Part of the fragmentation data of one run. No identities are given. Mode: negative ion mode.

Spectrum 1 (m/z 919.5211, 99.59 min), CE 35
small: 413.3480; 431.3203; 755.4575. large: 487.3333; 505.3468; 773.5345.

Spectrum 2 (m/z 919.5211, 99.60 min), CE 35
small: 413.2572; 431.3474; 432.3643; 487.3506; 488.3423; 756.4135. large: 505.3201; 506.3214; 773.4182; 774.4816.

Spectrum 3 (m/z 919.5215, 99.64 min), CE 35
small: 413.3625; 755.5739. large: 431.3381; 487.3930; 505.2812; 773.4460.

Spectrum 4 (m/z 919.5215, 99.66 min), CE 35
small: 413.2531; 431.3192; 432.3619; 487.3040; 488.4245; 756.5120. large: 505.4308; 506.3546; 773.4009; 774.4701.

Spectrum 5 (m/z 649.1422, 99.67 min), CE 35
small: 502.8621; 587.6529; 592.7066; 626.2770. large: 575.2005; 603.0648; 605.2858; 630.0664; 630.8836; 631.5353.

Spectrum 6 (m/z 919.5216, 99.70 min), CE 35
small: 413.4836; 431.3933; 432.2887; 756.4894. large: 487.4030; 488.3641; 505.3663; 506.4026; 773.6273; 774.5117.

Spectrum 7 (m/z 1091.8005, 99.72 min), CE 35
small: 879.7915; 977.8591; 986.9199; 1027.6436. large: 760.3638; 1032.8101; 1045.5303; 1071.9612; 1072.9221; 1073.5688.

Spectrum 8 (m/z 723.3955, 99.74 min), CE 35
large: 209.0780; 235.1857; 249.2188; 253.1363; 445.1713; 633.0316; 676.9615; 678.8254; 704.5547; 705.4851.

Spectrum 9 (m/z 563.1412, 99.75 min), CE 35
large: 269.1260; 431.2648.

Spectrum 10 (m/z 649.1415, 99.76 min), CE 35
small: 477.1900; 629.1821; 630.5118. large: 605.2453; 631.6395.

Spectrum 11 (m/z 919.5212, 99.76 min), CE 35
small: 413.3531; 488.3611; 489.2130; 505.3294; 757.4185; 773.3004. large: 506.2343; 507.3177; 774.5214; 775.4700.

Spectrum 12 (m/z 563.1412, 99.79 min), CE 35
large: 269.1439; 431.2327.

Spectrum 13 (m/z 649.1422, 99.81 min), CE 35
small: 530.1181; 587.6102; 593.5001; 602.8914; 603.8764; 605.8644; 613.1519; 630.5712. large: 605.1271; 631.5519.

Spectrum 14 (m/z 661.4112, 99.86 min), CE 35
small: 383.3486; 399.3146; 621.8461. large: 539.3311; 548.6048; 597.5227; 615.2119; 617.4278; 643.5571; 645.2347.

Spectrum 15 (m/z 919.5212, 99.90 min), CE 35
small: 414.3896; 431.3256; 432.3500; 487.3184; 489.3599; 505.3349; 756.3693. large: 506.3468; 774.5960; 775.5076.

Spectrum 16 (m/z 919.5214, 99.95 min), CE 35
small: 415.2813; 487.5549; 488.3443; 505.3007; 507.3324; 756.5931. large: 506.3553; 773.9525; 774.7553; 775.4919.

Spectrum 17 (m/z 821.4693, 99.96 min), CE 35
large: 249.2666; 289.1642; 307.3805; 525.0433; 757.2820; 774.7263; 775.3776; 776.8619; 802.8276; 803.7402.

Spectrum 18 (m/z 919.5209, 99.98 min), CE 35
small: 413.3191; 431.4366; 755.4289. large: 487.3354; 505.3162; 773.4518.

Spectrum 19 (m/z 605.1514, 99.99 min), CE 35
small: 311.1299; 443.2167; 587.2243. large: 269.1335; 473.1863; 545.1680; 563.1461.

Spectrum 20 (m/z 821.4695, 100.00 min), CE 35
small: 475.2056; 507.4201; 543.1442. large: 249.2416; 289.2701; 307.2246; 525.0822; 757.1852; 775.2194; 803.2936.

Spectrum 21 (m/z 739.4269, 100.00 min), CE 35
small: 679.4463. large: 693.2864.

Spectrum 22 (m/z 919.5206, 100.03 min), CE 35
small: 413.3460; 431.3208; 755.4394. large: 487.4174; 505.3987; 773.4246.

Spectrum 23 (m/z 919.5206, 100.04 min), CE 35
small: 413.3193; 431.3320; 487.3414; 488.4529; 756.5236. large: 505.3178; 506.3279; 773.5489; 774.5173.

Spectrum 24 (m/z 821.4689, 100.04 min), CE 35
small: 271.2355. large: 249.2079; 289.2698; 307.3209; 507.0919; 525.1814; 757.0979; 775.1625; 802.8932; 803.6541.

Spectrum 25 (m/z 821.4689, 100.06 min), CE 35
large: 250.2810; 289.2224; 290.1363; 508.1747; 525.2330; 758.3450; 763.7845; 776.1790; 786.6342; 803.9903.

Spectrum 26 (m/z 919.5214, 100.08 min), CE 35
small: 413.3761; 431.2660; 755.4109. large: 487.2869; 505.3853; 773.5682.

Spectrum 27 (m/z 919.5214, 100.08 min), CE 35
small: 413.3079; 431.2900; 432.3399; 487.2898; 488.3739; 756.5021. large: 505.3666; 506.3304; 773.7120; 774.4892.

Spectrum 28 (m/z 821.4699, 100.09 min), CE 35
large: 289.1326; 290.2233; 307.3410; 507.0413; 508.1626; 525.2475; 526.2419; 758.2395; 776.2792; 803.6270.

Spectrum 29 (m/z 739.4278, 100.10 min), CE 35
large: 693.2831.

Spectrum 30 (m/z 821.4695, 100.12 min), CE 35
large: 249.1678; 289.2824; 290.3405; 307.1063; 525.2428; 757.1718; 758.3421; 775.8194; 776.4576; 786.4980.

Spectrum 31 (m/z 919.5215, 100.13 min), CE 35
small: 413.2657; 431.2821; 487.3337; 488.3126; 506.4200; 756.5829. large: 505.3646; 773.4091; 774.4535.

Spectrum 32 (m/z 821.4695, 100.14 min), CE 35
large: 250.2680; 251.1952; 289.1700; 290.0020; 291.2483; 307.2664; 508.5090; 525.3533; 759.3335; 777.2025.

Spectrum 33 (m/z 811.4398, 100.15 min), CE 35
large: 289.2061; 523.4906; 531.3701; 539.1829; 743.4985; 764.4739; 779.4907; 780.3934; 790.9474; 793.2194.

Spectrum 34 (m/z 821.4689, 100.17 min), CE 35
large: 249.2601; 289.2930; 291.2870; 526.9504; 759.2699; 776.3275; 777.3240; 787.4951; 804.3458; 805.2094.

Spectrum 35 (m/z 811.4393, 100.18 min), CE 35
large: 279.2494; 289.2491; 531.0493; 533.1321; 539.2845; 555.3610; 677.2182; 743.5186; 779.5391; 793.6207.

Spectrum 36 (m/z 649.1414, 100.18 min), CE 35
small: 565.2982; 589.2103; 591.6245; 594.5930; 613.5734. large: 587.7792; 604.0347; 605.3356; 630.6721; 631.5373.

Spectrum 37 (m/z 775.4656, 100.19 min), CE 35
large: 249.0630; 289.3003; 307.3523; 521.4078; 525.3474; 543.3908; 728.9599; 756.8988; 757.6985; 759.7099.

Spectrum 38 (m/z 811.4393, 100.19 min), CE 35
large: 279.3015; 443.0219; 531.4802; 533.3564; 556.2727; 561.1917; 779.4351; 780.4717; 792.9908; 793.8362.

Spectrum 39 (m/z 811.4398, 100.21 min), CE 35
large: 289.2661; 539.3965; 555.2540; 765.0407; 775.1675; 778.5347; 779.4701; 780.6087; 792.9598; 793.7942.

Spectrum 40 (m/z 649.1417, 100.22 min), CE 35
small: 589.7933; 591.5141; 633.5549. large: 587.7261; 594.3148; 603.3994; 605.1854; 630.3483; 631.5247.

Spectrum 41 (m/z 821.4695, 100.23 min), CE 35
large: 279.1657; 289.3058; 290.3283; 765.3434; 777.2514; 779.0733; 786.6094; 787.4866; 805.1811; 805.8447.

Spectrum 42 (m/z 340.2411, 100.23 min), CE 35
small: 189.1000; 279.3232. large: 148.9771; 183.0396; 183.9903; 188.0056; 203.2132; 256.2457; 271.2584; 321.3052.

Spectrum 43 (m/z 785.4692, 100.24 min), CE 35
large: 429.2614; 454.2123; 455.2492; 707.3126; 740.9956; 741.8929; 749.4235; 764.8325; 766.9460; 767.5673.

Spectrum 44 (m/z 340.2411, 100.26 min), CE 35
small: 203.1700; 279.2437. large: 149.0028; 183.0014; 184.0928; 188.0504; 189.1013; 256.2638; 271.2669; 321.2663.

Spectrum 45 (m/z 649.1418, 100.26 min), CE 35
small: 563.4570; 587.5782; 591.6089; 595.3769; 603.5172; 630.4434. large: 594.5911; 604.7032; 605.3254; 631.5114.

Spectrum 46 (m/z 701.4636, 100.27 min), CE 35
small: 431.2543; 655.0968. large: 447.2932; 448.3958; 555.4846; 681.0878; 683.4450; 684.7768; 685.5882; 686.5484.

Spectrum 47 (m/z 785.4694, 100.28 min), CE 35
large: 454.2562; 455.1694; 707.1182; 711.5217; 725.4611; 738.4409; 741.8489; 749.4175; 765.0392; 767.5295.

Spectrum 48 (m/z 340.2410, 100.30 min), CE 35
small: 203.1489; 295.3069. large: 149.0924; 182.9971; 184.0944; 188.0474; 189.0897; 256.2452; 271.1859; 321.2446.

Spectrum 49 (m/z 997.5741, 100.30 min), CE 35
large: 401.3370; 439.3987; 882.5742; 925.0095; 933.0571; 933.6896; 937.4714; 953.9535; 979.7905; 980.6920.

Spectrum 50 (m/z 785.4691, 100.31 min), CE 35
large: 454.1840; 455.1532; 597.4312; 707.2141; 731.3607; 739.1601; 741.6874; 749.4990; 766.6005; 767.4417.

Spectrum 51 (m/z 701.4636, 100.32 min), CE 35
large: 447.2424; 448.3964; 555.4684; 657.7015; 681.0190; 682.8312; 683.5198; 684.5491; 685.5945; 686.4865.

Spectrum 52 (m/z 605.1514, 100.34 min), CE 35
small: 311.1848; 443.2102. large: 269.0750; 473.1564; 545.1833; 563.1718.

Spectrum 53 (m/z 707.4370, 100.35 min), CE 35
large: 211.2195; 277.2783; 429.2630; 447.0903; 513.0125; 647.5617; 653.5010; 662.9780; 688.7771; 689.4682.

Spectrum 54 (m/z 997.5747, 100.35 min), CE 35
large: 553.6935; 624.4845; 744.6339; 835.9764; 907.1664; 931.7751; 933.2999; 952.7539; 967.7949; 979.9874.

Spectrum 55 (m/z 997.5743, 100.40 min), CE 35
small: 495.3201. large: 722.1076; 800.9934; 808.7611; 828.9293; 877.4447; 934.8464; 963.5574; 979.6177; 980.6769.

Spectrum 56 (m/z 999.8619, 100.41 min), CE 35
small: 451.4735; 669.2593; 883.2656; 887.5992. large: 563.4008; 668.6172; 966.7546; 981.6115; 982.4280; 985.0339.

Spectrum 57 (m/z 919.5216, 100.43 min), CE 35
small: 413.3515; 431.2937; 755.4312; 772.9352. large: 487.3725; 505.4121; 773.5472.

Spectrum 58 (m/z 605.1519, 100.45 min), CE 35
small: 311.1475; 443.1964; 587.5572. large: 269.0586; 473.1614; 545.2737; 563.2585.

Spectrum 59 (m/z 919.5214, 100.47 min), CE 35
small: 413.3746; 431.3327. large: 487.3900; 505.3148; 773.4997.

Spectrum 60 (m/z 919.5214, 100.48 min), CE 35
small: 431.2751; 432.3213; 487.3908; 488.4528; 505.4162; 756.3961. large: 506.2908; 773.6212; 774.4989.

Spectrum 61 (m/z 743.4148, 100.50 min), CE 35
small: 211.1610; 447.0290; 483.4366; 724.5308. large: 277.3089; 279.2513; 412.2327; 413.3502; 507.3036; 707.1902.

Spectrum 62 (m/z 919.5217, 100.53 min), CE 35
small: 431.3379; 755.3632. large: 487.4207; 505.3152; 773.4271.

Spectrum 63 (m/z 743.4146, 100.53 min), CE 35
small: 255.2555; 447.1534; 483.3525; 724.5202. large: 277.2604; 279.3287; 412.2715; 413.2719; 507.2849; 707.1575.

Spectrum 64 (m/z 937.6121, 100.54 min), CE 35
small: 684.5547; 699.6678. large: 683.5389; 685.6794; 921.8061.

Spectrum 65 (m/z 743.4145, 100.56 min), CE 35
small: 211.1585; 447.2690; 724.5915; 725.5721. large: 277.3072; 279.3046; 412.2953; 413.3411; 507.2861; 707.2021.

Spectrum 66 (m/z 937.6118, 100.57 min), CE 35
small: 684.3749; 921.1974; 922.9966. large: 625.7643; 683.5998; 685.6462; 699.7130; 921.8264.

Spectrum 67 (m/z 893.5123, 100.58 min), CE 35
large: 631.7372; 633.8832; 747.7220; 777.7304; 832.8015; 847.2205; 873.2404; 874.4601; 875.5239; 876.4706.

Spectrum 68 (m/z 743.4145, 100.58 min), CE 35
small: 414.3279. large: 277.2959; 279.3054; 412.3059; 413.3016; 507.3671; 508.4093; 707.2546; 708.2728.

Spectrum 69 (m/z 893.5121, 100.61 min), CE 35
large: 551.5682; 639.6266; 729.4611; 747.5009; 829.2211; 833.7269; 849.7527; 852.7673; 874.9124; 875.7645.

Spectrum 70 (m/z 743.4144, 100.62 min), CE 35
small: 255.3103. large: 277.2625; 279.2701; 412.2448; 413.2455; 414.2988; 507.2816; 508.4028; 707.1327; 708.2191.

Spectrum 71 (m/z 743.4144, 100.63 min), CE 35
small: 277.2754; 413.3384; 709.3384. large: 414.4163; 507.2323; 508.2874; 509.4240; 680.9453; 707.1805; 708.2537.

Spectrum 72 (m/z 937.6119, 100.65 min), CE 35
small: 699.7233; 936.0400. large: 683.5912; 684.5865; 685.8127; 686.6467; 700.6523; 921.7188; 922.8148; 924.0035.

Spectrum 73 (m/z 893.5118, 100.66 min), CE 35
large: 664.0913; 693.0457; 747.3063; 761.8183; 831.9854; 847.3246; 848.9531; 852.9433; 874.7346; 875.6966.

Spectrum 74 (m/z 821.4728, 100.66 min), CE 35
small: 249.2693; 445.3765; 677.2465; 803.6357. large: 775.2157.

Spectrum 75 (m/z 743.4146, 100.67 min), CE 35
small: 725.6360. large: 277.2320; 279.2427; 412.2588; 413.3316; 414.2805; 507.3035; 508.3375; 707.1893; 708.3303.

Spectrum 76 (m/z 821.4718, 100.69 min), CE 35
small: 307.2318; 445.2590; 677.4880; 774.6915. large: 775.3669.

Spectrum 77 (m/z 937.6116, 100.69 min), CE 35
small: 699.4948; 711.7547. large: 683.6590; 684.5735; 685.6047; 686.6221; 700.6907; 921.8029; 922.7974; 923.9099.

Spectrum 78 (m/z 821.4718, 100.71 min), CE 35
small: 785.8615; 804.5159. large: 678.4434; 775.5737; 776.2419; 786.5801; 803.6859.

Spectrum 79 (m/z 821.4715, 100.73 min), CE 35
small: 677.3999. large: 775.2087.

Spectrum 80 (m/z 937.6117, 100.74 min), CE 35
small: 700.7825; 892.7013. large: 683.5564; 684.5328; 685.5518; 686.6182; 699.6676; 921.8541; 922.8755; 923.8549.

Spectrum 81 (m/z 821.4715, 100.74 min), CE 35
small: 249.2710; 678.3598; 777.5532; 804.7498. large: 775.5873; 776.2558; 786.5507; 803.8710.

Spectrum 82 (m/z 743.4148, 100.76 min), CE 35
small: 277.1581; 709.2106. large: 413.2757; 414.3298; 507.3389; 508.3073; 509.4557; 681.0772; 707.2151; 708.2220.

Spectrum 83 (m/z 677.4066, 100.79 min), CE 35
large: 555.2654; 573.2814; 593.0756; 613.0298; 615.4781; 631.4116; 632.8379; 633.7657; 641.7050; 659.6050.

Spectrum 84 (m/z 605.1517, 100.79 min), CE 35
small: 311.2531; 443.2473. large: 269.1017; 473.2328; 545.1743; 563.1724.

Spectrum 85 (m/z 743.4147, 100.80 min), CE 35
small: 412.2602; 413.3874; 414.3546; 709.3155. large: 507.2705; 508.2733; 509.3419; 680.9998; 707.1540; 708.2372.

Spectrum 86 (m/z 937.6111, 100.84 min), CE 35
small: 884.0746. large: 683.5222; 684.6953; 685.6686; 686.6540; 700.6508; 921.5457; 922.7420; 923.8365; 924.8718.

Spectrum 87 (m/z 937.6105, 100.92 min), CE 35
large: 683.6555; 684.5699; 685.5027; 686.6520; 700.7031; 701.7822; 922.3045; 923.0380; 923.9992; 924.9531.

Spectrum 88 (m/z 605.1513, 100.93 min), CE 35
small: 311.2460; 443.2570; 561.3751; 587.3901. large: 269.1711; 473.1785; 545.2060; 563.1940.

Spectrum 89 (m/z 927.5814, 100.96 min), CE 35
large: 269.1111; 397.1887; 635.5319; 652.9211; 672.9554; 825.4665; 863.0127; 868.8642; 891.5030; 910.8202.

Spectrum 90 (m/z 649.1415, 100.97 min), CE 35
small: 561.5888; 612.1895. large: 587.6388; 590.3683; 593.5405; 594.4440; 603.6581; 605.2244; 630.4508; 631.6321.

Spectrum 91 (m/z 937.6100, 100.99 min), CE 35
small: 684.5939; 935.9316. large: 683.5840; 685.6646; 699.5936; 921.8076.

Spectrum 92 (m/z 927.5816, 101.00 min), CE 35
large: 397.2682; 650.2993; 806.9849; 821.8302; 862.9131; 870.0682; 890.5764; 909.3055; 910.3895; 912.5236.

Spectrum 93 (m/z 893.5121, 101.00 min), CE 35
large: 343.2138; 679.7878; 681.5992; 833.2914; 847.2725; 857.0889; 872.9706; 874.4308; 875.6562; 876.6287.

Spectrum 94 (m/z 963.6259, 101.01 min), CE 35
large: 604.7151; 663.7877; 761.8895; 812.9831; 862.3914; 882.6701; 920.0408; 935.9879; 942.9222; 945.9927.

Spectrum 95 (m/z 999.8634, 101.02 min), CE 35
small: 867.5282; 869.6234; 983.2008. large: 955.8973; 981.4602; 982.4916.

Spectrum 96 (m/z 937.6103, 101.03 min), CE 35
small: 684.5972; 922.9290; 935.9213. large: 683.5927; 685.6041; 699.7049; 921.8923.

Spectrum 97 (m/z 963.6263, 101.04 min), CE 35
large: 344.0304; 476.3645; 699.5583; 918.1368; 919.4539; 942.8160; 943.8667; 944.9044; 945.5463; 947.5618.

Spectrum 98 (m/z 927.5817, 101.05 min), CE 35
large: 397.0751; 415.4210; 617.2047; 628.2689; 635.2221; 658.2432; 853.3002; 891.2593; 907.1417; 909.8900.

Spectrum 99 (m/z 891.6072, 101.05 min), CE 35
large: 255.2500; 379.1312; 397.1668; 635.1495; 637.4437; 806.9918; 841.4354; 855.3754; 872.8698; 873.7630.

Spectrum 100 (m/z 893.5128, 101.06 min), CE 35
large: 633.8853; 639.4180; 697.9655; 803.7505; 830.9971; 835.5429; 847.5974; 848.8118; 874.6346; 875.7652.

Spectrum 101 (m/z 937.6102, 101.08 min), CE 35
small: 699.5540; 892.2239. large: 683.5790; 684.5689; 685.6716; 686.7326; 700.7119; 921.7980; 922.8470; 923.8834.

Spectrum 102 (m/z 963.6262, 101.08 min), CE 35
small: 498.0569; 647.6998; 689.6650; 805.7788. large: 710.2770; 720.8461; 727.8859; 842.8797; 920.7778; 946.6711.

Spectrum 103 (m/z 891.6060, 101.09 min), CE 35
large: 379.2303; 397.2734; 635.0774; 653.0088; 787.0839; 807.0749; 845.5460; 847.6064; 872.9827; 873.9011.

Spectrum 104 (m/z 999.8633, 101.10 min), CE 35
small: 493.5944; 759.8804. large: 752.0519; 956.2229; 958.1211; 981.5190; 982.5641.

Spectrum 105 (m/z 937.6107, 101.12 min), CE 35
small: 713.6448. large: 683.6141; 684.5639; 685.6276; 686.8239; 699.5713; 700.6826; 921.7906; 922.7621; 923.8439.

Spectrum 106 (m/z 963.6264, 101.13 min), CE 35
large: 293.1228; 498.5375; 642.0755; 745.4672; 817.7371; 889.6762; 920.8781; 943.7566; 948.6259.

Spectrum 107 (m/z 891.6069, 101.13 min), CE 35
large: 379.1698; 397.1391; 635.0189; 637.6118; 653.0635; 745.2543; 831.7255; 845.1427; 873.6968; 875.5512.

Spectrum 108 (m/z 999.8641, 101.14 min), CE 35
small: 667.1077; 746.6167; 939.8069; 955.9595; 958.4240. large: 473.5137; 812.0709; 981.3828; 982.5093.

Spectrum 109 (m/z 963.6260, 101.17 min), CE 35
large: 578.0308; 681.7518; 776.5428; 817.4020; 857.3436; 874.8060; 898.1840; 918.4667; 943.8914; 947.9968.

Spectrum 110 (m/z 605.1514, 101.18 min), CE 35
small: 443.1771; 561.5179; 587.2150. large: 269.1048; 473.2172; 545.1705; 563.1763.

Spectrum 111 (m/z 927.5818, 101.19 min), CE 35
large: 380.0405; 415.7057; 516.6736; 545.1025; 636.0562; 653.1606; 654.3334; 824.6778; 863.9677; 892.0540.

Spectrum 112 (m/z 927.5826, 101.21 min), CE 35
large: 379.4583; 429.1113; 635.2544; 653.3297; 654.3406; 659.5052; 740.4543; 813.4476; 884.0435; 909.0646.

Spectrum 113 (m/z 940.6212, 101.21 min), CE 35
large: 683.6566; 684.7653; 685.6741; 686.6395; 687.6769; 701.6148; 729.9402; 922.9210; 923.8767; 924.7900.

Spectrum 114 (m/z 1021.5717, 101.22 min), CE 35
large: 492.1788; 578.9290; 580.9398; 875.6499; 916.4646; 959.2635; 981.9688; 986.5757; 1002.9263; 1003.8352.

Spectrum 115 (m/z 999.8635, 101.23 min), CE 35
large: 730.3435; 731.1198; 982.3639; 983.3588; 984.1497.

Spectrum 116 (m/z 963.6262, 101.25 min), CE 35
large: 566.0053; 580.8436; 683.7098; 698.8758; 711.5202; 780.8113; 805.3522; 921.9794; 950.0455; 951.2866.

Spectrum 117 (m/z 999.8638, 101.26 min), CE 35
small: 669.5922; 829.0942; 841.5836; 964.6342. large: 354.1167; 451.0674; 752.4595; 917.5216; 982.6498; 983.6234.

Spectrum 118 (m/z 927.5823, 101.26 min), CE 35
large: 311.2831; 397.4664; 636.0518; 654.0917; 699.0887; 755.2209; 882.9464; 889.0466; 892.1603; 913.0616.

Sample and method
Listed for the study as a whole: Petroselinum crispum, blank sample
Acquired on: LTQ-FT (Thermo Fisher Scientific)
This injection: organism: Petroselinum crispum; treatment: greenhouse grown, 34S labeled; tissue: shoot; cultivar: Paramount
Title: LC-MS analysis of parsley
Accession: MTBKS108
